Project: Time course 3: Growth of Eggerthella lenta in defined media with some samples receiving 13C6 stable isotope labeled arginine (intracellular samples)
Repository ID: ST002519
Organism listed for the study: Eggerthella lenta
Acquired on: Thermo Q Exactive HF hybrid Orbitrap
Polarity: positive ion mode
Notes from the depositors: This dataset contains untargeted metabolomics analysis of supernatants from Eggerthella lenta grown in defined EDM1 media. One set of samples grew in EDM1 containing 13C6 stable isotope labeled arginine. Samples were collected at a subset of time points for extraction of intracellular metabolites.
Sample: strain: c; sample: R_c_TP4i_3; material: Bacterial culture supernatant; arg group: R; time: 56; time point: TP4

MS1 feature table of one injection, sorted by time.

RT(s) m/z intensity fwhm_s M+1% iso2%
290 168.9198 4.6e4 43 - -
290 145.9795 4.6e4 18 - -
290 159.0267 4.6e4 79 - -
290 197.9800 4.3e4 8 - -
290 462.7278 4.2e4 6 - -
291 268.1042 4.1e5 5 - -
291 264.8733 2.1e5 63 - -
291 182.9693 7.3e4 13 - -
291 200.0743 5.4e4 29 - -
291 60.0810 4.4e4 6 - -
291 314.0143 4.0e4 17 - -
291 80.0496 3.8e4 4 - -
292 99.5124 9.3e4 5 - -
292 197.1679 9.3e4 29 - -
292 78.0422 5.6e4 31 - -
292 214.2034 5.3e4 13 - -
292 651.6805 5.1e4 16 - -
292 215.0356 4.7e4 8 - -
292 64.0160 4.2e4 11 - -
292 139.9602 3.7e4 13 - -
292 98.9693 1.8e5 57 - -
292 214.1193 1.0e5 16 - -
292 60.0576 7.9e4 7 - -
292 140.9665 6.2e4 5 - -
292 348.2382 4.6e4 3 - -
292 88.9685 4.4e4 6 - -
292 109.0762 3.7e4 6 - -
293 125.1075 5.6e5 45 - -
293 116.1435 1.4e5 41 - -
293 139.9989 1.2e5 21 - -
293 141.9272 9.2e4 6 - -
293 209.9459 8.2e4 10 - -
293 213.9758 5.1e4 7 - -
293 337.1211 4.5e4 8 - -
293 117.1103 4.3e4 23 - -
293 223.0544 4.2e4 11 - -
293 359.8189 2.6e5 54 13 -
293 99.0138 9.9e4 9 - -
293 196.1179 5.9e4 9 - -
293 114.9352 5.1e4 48 - -
293 195.9936 4.4e4 36 - -
293 201.9763 4.0e4 4 - -
293 183.0042 3.8e4 4 - -
294 214.0676 1.8e5 3 - -
294 505.7496 6.1e4 15 - -
294 228.2322 5.5e4 56 - -
294 203.1255 3.7e4 4 - -
294 144.0809 7.7e4 4 - -
294 366.7980 7.0e4 37 - -
294 233.1219 6.1e4 26 - -
294 194.1181 5.5e4 87 - -
294 144.9889 5.5e4 6 - -
294 300.2022 4.9e4 12 - -
295 60.0576 9.8e4 3 - -
295 631.7908 7.9e4 2 - -
295 640.7980 5.3e4 4 - -
295 99.0917 3.2e5 4 - -
296 154.9904 2.2e5 63 - -
296 102.0914 2.1e5 7 - -
296 196.1803 2.1e5 22 - -
296 99.0139 1.4e5 3 - -
296 182.9693 5.5e4 14 - -
297 214.1453 2.8e5 8 - -
297 141.9536 2.4e5 11 - -
297 214.0354 2.0e5 11 - -
297 90.0914 7.3e4 6 - -
297 649.6023 6.4e4 8 - -
297 241.2281 3.6e4 3 - -
297 141.9907 7.3e4 19 - -
297 343.2958 6.8e4 8 - -
297 640.5960 6.1e4 4 - -
297 196.1525 5.9e4 4 - -
297 183.0320 5.9e4 20 - -
297 140.1266 4.2e4 13 - -
297 316.7972 3.9e4 27 - -
298 140.9962 3.4e5 19 - -
298 97.5145 1.6e5 28 - -
298 667.2141 8.5e4 3 - -
298 140.9667 6.7e4 6 - -
298 182.9404 6.1e4 22 - -
298 141.9710 5.9e4 4 - -
298 217.0980 6.2e4 20 - -
298 220.1703 5.4e4 85 - -
298 151.0966 5.2e4 22 - -
298 73.0843 5.0e4 37 - -
298 96.0808 4.7e4 57 - -
299 667.0125 6.5e4 4 - -
299 214.0329 3.5e5 22 - -
299 214.0563 8.7e4 14 - -
299 119.0856 7.2e4 98 - -
299 140.9667 6.4e4 4 - -
299 438.3793 4.6e4 8 - -
299 583.3771 3.8e4 4 - -
300 143.9592 5.5e5 14 - -
300 214.1494 2.7e5 6 - -
300 676.0180 8.8e4 4 - -
300 74.1087 7.7e4 14 - -
300 658.2074 5.9e4 6 - -
300 173.1284 4.3e4 28 - -
300 227.2196 4.0e4 5 - -
300 178.1593 4.1e4 3 - -
301 214.0597 9.8e4 10 - -
301 684.4220 4.6e4 5 - -
302 214.9723 1.7e5 2 - -
302 213.2127 1.5e5 2 - -
302 214.1223 7.1e4 5 - -
302 61.0109 6.1e4 3 - -
302 536.7276 4.8e4 7 - -
302 338.3418 4.3e4 11 - -
302 92.0370 5.3e5 20 - -
302 313.9289 3.9e4 7 - -
303 60.0810 6.4e4 6 - -
303 246.2427 5.8e4 16 - -
303 224.9884 4.6e4 5 - -
303 169.1701 3.6e4 4 - -
303 214.1157 1.5e5 10 - -
303 183.9854 1.1e5 7 - -
303 112.9669 4.0e4 22 - -
303 112.0180 4.0e4 11 - -
303 302.9162 3.9e4 3 - -
303 80.0496 3.6e4 19 - -
303 141.9723 3.6e4 5 - -
304 218.1747 1.6e5 5 - -
304 163.9907 1.2e5 38 - -
304 197.1680 9.3e4 15 - -
304 141.9279 7.4e4 21 - -
304 110.5219 7.3e4 23 - -
304 143.1180 7.3e4 5 - -
304 122.9641 5.8e4 19 - -
304 135.1018 4.6e4 11 - -
304 336.8030 4.5e4 11 - -
304 117.1104 4.3e4 8 - -
304 206.0668 3.7e4 18 - -
304 130.0977 4.0e5 4 - -
304 334.2228 3.1e5 3 21 -
304 60.0576 1.1e5 6 - -
304 183.0009 5.7e4 10 - -
304 154.9670 4.5e4 44 - -
304 177.9801 4.1e4 30 - -
304 184.1337 4.0e4 4 - -
304 99.9481 3.8e4 19 - -
305 73.0762 3.8e5 28 - -
305 60.0640 3.5e5 38 - -
305 74.0941 1.9e5 5 - -
305 74.0848 8.7e4 22 - -
305 213.2075 7.3e4 3 - -
305 363.7899 4.7e4 10 - -
305 203.1255 4.4e4 6 - -
305 93.0404 4.1e4 10 - -
306 196.1806 2.1e5 9 - -
307 127.0980 4.0e5 4 - -
307 214.9774 6.7e4 5 - -
307 198.1960 6.5e4 6 - -
307 343.2119 3.9e4 20 - -
307 61.0480 3.7e4 5 - -
308 214.0639 1.2e5 10 - -
308 632.3947 4.6e4 6 - -
308 617.7182 4.6e4 6 - -
309 141.9527 1.5e5 17 - -
309 87.0041 1.1e5 23 - -
309 314.8501 9.4e4 12 - -
309 196.1873 6.8e4 22 - -
309 407.8235 5.7e4 15 - -
309 193.1698 5.2e4 12 - -
309 145.1054 4.2e4 17 - -
309 140.9666 4.1e4 4 - -
309 194.1594 4.1e4 11 - -
310 214.1455 3.2e5 5 - -
310 198.1769 2.7e5 25 - -
310 182.9777 1.6e5 13 - -
310 101.0962 6.5e4 44 - -
310 74.1013 4.6e4 7 - -
310 101.0711 4.4e4 34 - -
310 196.0487 4.1e4 8 - -
310 118.9676 3.9e4 10 - -
310 187.9849 3.8e4 8 - -
310 432.8231 3.8e4 13 - -
310 140.1266 4.0e4 7 - -
311 214.0356 2.0e5 8 - -
311 120.1036 1.8e5 63 - -
311 197.1682 9.2e4 14 - -
311 183.0303 5.7e4 5 - -
311 182.9698 3.9e4 6 - -
311 154.1228 3.8e4 10 - -
311 89.5068 2.8e5 44 - -
311 196.1547 9.2e4 9 - -
311 196.2207 7.4e4 18 - -
311 184.5400 7.3e4 32 - -
311 140.9668 4.8e4 6 - -
311 73.0843 4.6e4 14 - -
311 241.2281 4.5e4 16 - -
311 639.5641 3.8e4 7 - -
311 215.1505 3.7e4 13 - -
311 198.2364 3.6e4 24 - -
312 219.0482 5.9e4 37 - -
312 165.1138 5.1e4 34 - -
312 141.9537 1.6e5 7 - -
312 129.0659 6.8e4 8 - -
312 462.1468 4.3e4 17 - -
312 313.9291 4.3e4 5 - -
